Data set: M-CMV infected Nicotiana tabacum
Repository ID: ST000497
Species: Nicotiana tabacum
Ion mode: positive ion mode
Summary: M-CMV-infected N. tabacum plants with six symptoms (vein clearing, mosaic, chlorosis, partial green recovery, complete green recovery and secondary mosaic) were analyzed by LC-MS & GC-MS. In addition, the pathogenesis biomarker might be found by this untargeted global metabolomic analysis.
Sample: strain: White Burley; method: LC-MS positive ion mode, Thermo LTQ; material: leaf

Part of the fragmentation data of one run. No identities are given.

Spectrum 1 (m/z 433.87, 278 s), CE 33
155.04=0.11;
163.21=0.13;
225.34=0.11;
251.35=0.13;
253.26=0.09;
255.46=0.07;
256.34=0.08;
269.19=0.07;
286.42=0.10;
293.43=0.19;
300.79=0.18;
302.02=0.11;
304.41=0.08;
306.21=0.48;
314.70=0.13;
319.27=0.07;
320.98=0.21;
322.95=0.14;
332.37=0.09;
365.45=0.07;
370.66=0.10;
373.34=0.08;
375.39=0.12;
383.18=0.09;
387.51=0.30;
388.30=0.08;
389.11=0.20;
390.70=0.09;
397.39=0.35;
398.40=0.12;
401.01=0.42;
403.24=0.16;
407.85=0.14;
415.13=1.00;
416.33=0.71;
417.49=0.24

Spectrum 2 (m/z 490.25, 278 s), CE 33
473.29=1.00

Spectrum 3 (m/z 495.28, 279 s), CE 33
177.12=0.06;
221.32=0.08;
255.36=0.18;
269.32=0.10;
283.38=0.07;
314.41=0.08;
315.53=0.09;
320.25=0.06;
327.13=1.00;
328.35=0.26;
332.16=0.09;
333.23=0.06;
338.35=0.06;
345.32=0.16;
347.29=0.09;
358.08=0.05;
404.09=0.05;
413.23=0.13;
420.44=0.39;
421.36=0.21;
425.26=0.05;
438.48=0.05;
448.72=0.12;
449.48=0.08;
451.29=0.07;
458.09=0.12;
459.11=0.09;
462.49=0.08;
463.38=0.07;
465.71=0.07;
467.70=0.05;
473.39=0.08;
476.63=0.59;
477.36=0.97;
478.50=0.16;
495.45=0.07

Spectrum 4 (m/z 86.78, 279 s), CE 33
68.88=0.01;
86.86=1.00

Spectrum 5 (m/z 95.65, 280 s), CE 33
94.95=0.71;
95.98=1.00

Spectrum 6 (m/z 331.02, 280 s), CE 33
105.01=0.05;
122.11=0.09;
134.16=0.07;
135.06=0.06;
157.14=0.04;
163.00=0.05;
179.04=0.03;
194.31=0.04;
196.25=0.04;
200.95=0.03;
207.15=0.03;
209.16=0.03;
210.73=0.03;
251.23=0.03;
257.32=0.87;
263.38=0.04;
265.21=0.04;
266.33=0.08;
267.15=0.06;
268.91=0.03;
269.88=0.03;
274.27=0.05;
280.25=0.08;
281.18=0.03;
283.36=0.05;
284.26=0.14;
285.16=0.07;
287.36=0.04;
294.19=0.03;
295.34=0.17;
298.11=0.21;
299.19=0.12;
302.20=0.03;
312.31=0.39;
313.24=1.00;
314.25=0.52

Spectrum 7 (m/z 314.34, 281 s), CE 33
133.29=0.11;
133.95=0.38;
134.95=0.58;
191.01=0.06;
192.08=1.00;
193.06=0.45;
194.03=0.04;
282.15=0.05;
296.22=0.02

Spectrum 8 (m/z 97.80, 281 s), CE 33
54.86=0.03;
68.85=0.05;
97.97=1.00

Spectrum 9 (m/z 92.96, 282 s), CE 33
60.93=0.03;
73.98=0.01;
74.91=0.01;
93.01=1.00

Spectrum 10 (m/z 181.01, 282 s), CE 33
132.07=0.05;
133.04=0.62;
133.98=1.00;
134.97=0.20;
149.03=0.03;
160.95=0.03;
161.96=0.05;
163.05=0.34;
164.05=0.02

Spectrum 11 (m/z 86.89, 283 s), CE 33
69.04=0.01;
86.86=1.00

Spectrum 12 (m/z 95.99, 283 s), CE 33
94.98=0.44;
95.88=1.00

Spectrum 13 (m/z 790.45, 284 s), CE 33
603.68=0.04;
605.61=1.00;
757.52=0.03

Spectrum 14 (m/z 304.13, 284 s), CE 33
113.00=0.09;
199.14=0.16;
285.24=0.05;
286.05=0.06;
286.86=1.00

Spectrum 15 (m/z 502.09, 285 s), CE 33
187.05=0.02;
189.23=0.02;
199.28=0.02;
203.41=0.02;
207.28=0.04;
213.19=0.05;
221.12=0.06;
227.41=0.02;
229.39=0.03;
243.29=0.06;
245.28=0.03;
259.41=0.06;
269.23=0.34;
287.34=1.00;
301.19=0.04;
303.33=0.03;
305.03=0.18;
339.34=0.02;
351.48=0.02;
383.60=0.03;
384.94=0.03;
431.55=0.03;
433.43=0.03;
448.78=0.05;
449.50=0.13;
455.25=0.03;
456.36=0.03;
458.35=0.03;
465.62=0.03;
466.43=0.05;
467.15=0.07;
469.47=0.06;
470.66=0.05;
482.48=0.04;
483.39=0.09;
484.54=0.11

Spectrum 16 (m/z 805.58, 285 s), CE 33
325.22=0.02;
490.23=0.03;
611.37=0.72;
612.43=0.02;
643.29=1.00;
772.84=0.21;
773.52=0.85;
774.55=0.07

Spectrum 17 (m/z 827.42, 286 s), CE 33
541.42=0.03;
795.46=1.00;
796.47=0.22

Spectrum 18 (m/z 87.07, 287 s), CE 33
85.95=0.78;
86.83=1.00

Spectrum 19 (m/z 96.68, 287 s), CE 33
68.89=0.01;
96.90=1.00

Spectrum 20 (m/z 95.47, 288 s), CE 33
94.89=0.44;
95.80=1.00

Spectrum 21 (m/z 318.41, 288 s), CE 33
256.34=1.00;
257.37=0.16;
300.40=0.11;
301.38=0.02

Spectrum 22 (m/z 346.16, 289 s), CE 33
155.13=0.02;
173.14=0.06;
195.23=0.14;
212.94=1.00;
235.12=0.03;
257.28=0.03;
275.30=0.51;
293.15=0.62;
311.12=0.37

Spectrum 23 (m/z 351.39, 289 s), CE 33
235.18=0.38;
236.35=0.03;
253.29=0.13;
280.65=0.02;
281.27=0.47;
282.18=0.03;
315.25=0.08;
333.31=1.00;
334.38=0.16

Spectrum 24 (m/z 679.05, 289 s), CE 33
235.07=0.05;
315.42=0.08;
333.35=0.19;
351.28=1.00;
515.67=0.02;
517.58=0.02;
545.47=0.02;
563.46=0.04;
643.56=0.08;
659.52=0.04;
661.11=0.11;
661.77=0.05

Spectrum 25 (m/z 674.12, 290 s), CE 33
285.64=0.08;
334.76=0.07;
347.43=0.15;
351.46=0.14;
365.28=0.08;
373.43=0.11;
413.42=0.24;
421.68=0.09;
449.22=0.11;
475.04=0.13;
493.31=0.09;
494.32=0.07;
500.94=0.08;
501.62=0.08;
511.42=0.69;
512.55=0.21;
513.51=0.42;
520.84=0.08;
524.42=0.15;
526.63=0.17;
527.74=0.15;
529.63=0.25;
543.45=0.10;
560.78=0.08;
576.38=0.08;
593.20=0.08;
613.52=0.20;
615.57=0.16;
627.44=0.10;
640.85=0.20;
641.52=1.00;
642.72=0.32;
643.61=0.17;
655.16=0.91;
656.27=0.42;
657.50=0.15

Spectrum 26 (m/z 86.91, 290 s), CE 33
85.94=0.66;
86.88=1.00

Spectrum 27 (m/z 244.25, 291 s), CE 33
226.14=1.00

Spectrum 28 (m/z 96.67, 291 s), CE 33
95.87=1.00;
96.86=0.50

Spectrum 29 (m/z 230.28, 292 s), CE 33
176.19=0.06;
184.78=0.03;
194.18=0.09;
211.16=0.07;
212.28=1.00;
213.25=0.16

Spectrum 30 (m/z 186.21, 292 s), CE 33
56.89=0.78;
70.97=1.00;
72.00=0.02;
84.94=0.63;
98.95=0.08;
109.96=0.08;
112.90=0.05;
123.03=0.02;
150.97=0.06;
153.08=0.04;
154.03=0.03;
166.99=0.15;
168.00=0.09;
168.94=0.21

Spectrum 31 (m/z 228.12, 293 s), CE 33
95.06=0.04;
96.95=0.03;
109.02=0.03;
110.96=0.02;
133.00=0.03;
135.07=0.02;
147.13=0.02;
151.12=0.04;
158.82=0.03;
175.16=0.58;
193.14=1.00;
210.28=0.42;
211.22=0.72

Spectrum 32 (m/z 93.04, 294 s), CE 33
60.88=0.02;
73.99=0.01;
74.96=0.01;
77.01=0.01;
93.19=1.00

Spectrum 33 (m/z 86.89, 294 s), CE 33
85.94=0.71;
86.88=1.00

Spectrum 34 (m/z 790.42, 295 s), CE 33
603.83=0.04;
605.11=0.10;
605.71=1.00;
731.54=0.03

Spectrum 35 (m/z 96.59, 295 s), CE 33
54.94=0.01;
96.80=1.00

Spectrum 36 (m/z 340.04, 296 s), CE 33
209.19=0.03;
228.31=0.04;
241.08=0.06;
242.02=0.11;
243.15=0.06;
255.33=0.08;
257.34=0.05;
258.34=0.06;
261.24=0.03;
265.21=0.05;
269.23=0.04;
270.65=0.04;
271.28=0.04;
277.29=0.06;
279.27=0.03;
281.31=0.18;
282.34=0.04;
284.48=0.07;
285.45=0.06;
293.21=0.09;
294.17=0.05;
295.06=0.04;
298.61=0.04;
299.54=0.04;
301.49=0.05;
302.35=0.26;
303.31=0.54;
304.31=0.16;
305.25=0.06;
307.23=0.10;
308.21=0.05;
320.59=0.24;
321.38=1.00;
322.25=0.41;
323.21=0.24;
324.90=0.09

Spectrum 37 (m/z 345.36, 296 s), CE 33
115.00=0.04;
171.14=0.05;
173.03=0.05;
195.15=0.04;
209.35=0.10;
211.14=0.37;
212.26=0.08;
213.13=0.10;
217.00=0.07;
219.13=0.06;
228.33=0.04;
229.24=0.10;
251.33=0.15;
256.45=0.08;
261.32=0.07;
263.36=0.19;
271.21=0.05;
273.10=0.38;
274.03=0.10;
277.12=0.04;
281.89=0.07;
285.14=0.06;
289.53=0.04;
291.25=0.78;
292.43=0.17;
298.68=0.08;
301.63=0.07;
308.55=0.15;
309.18=0.77;
310.24=0.23;
312.44=0.08;
313.27=0.14;
314.16=0.05;
326.49=0.39;
327.32=1.00;
328.39=0.20

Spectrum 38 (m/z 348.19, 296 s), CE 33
155.12=0.07;
172.90=0.21;
195.18=0.15;
213.03=1.00;
295.13=0.28;
312.58=0.05;
313.26=0.13

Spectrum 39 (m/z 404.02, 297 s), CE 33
369.37=0.03;
387.20=1.00

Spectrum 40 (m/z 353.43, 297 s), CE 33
195.21=0.02;
235.07=0.41;
236.11=0.04;
253.18=0.15;
317.42=0.06;
324.18=0.03;
325.23=0.30;
326.18=0.10;
335.30=1.00;
336.41=0.20
